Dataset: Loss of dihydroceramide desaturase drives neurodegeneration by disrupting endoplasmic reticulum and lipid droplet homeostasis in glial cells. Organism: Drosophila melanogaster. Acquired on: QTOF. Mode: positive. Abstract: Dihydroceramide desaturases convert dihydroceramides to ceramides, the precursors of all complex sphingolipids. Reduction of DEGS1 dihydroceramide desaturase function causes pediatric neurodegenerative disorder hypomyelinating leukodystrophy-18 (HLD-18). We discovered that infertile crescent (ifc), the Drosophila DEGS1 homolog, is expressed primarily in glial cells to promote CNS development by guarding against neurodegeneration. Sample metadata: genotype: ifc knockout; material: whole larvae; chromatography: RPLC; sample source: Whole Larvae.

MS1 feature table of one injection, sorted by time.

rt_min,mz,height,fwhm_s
16.79,810.539,6.7e3,9
16.79,129.102,1.4e3,28
16.80,830.643,5.1e3,7
16.81,704.522,5.7e3,11
16.81,788.512,2.7e3,8
16.81,282.279,2.5e3,42
16.81,1518.044,2.3e3,5
16.81,600.519,1.8e3,17
16.82,601.519,7.9e3,6
16.82,1506.049,6.3e3,4
16.82,940.482,1.4e3,9
16.82,1517.039,1.4e3,4
16.83,829.643,7.8e3,6
16.83,1484.068,7.8e3,4
16.83,1528.031,3.7e3,5
16.83,718.571,3.1e3,5
16.83,800.592,2.6e3,7
16.83,1528.533,2.0e3,5
16.83,1506.550,1.8e3,4
16.83,1518.544,1.7e3,4
16.84,580.494,7.4e3,7
16.84,754.619,2.4e3,6
16.84,815.627,1.4e3,6
16.85,802.476,2.7e3,9
16.85,705.526,2.5e3,13
16.85,1550.014,2.5e3,6
16.85,826.491,1.5e3,8
16.85,848.473,2.0e3,9
16.85,1157.767,1.6e3,5
16.85,871.479,1.4e3,11
16.88,854.490,3.4e3,9
16.88,780.634,2.6e3,7
16.88,490.337,1.7e3,27
16.88,922.476,1.6e3,10
16.90,176.971,1.4e3,45
16.91,556.541,2.2e3,7
16.92,1194.817,3.2e3,6
16.92,570.556,3.0e3,7
16.92,1199.773,2.0e3,6
16.92,318.242,1.5e3,18
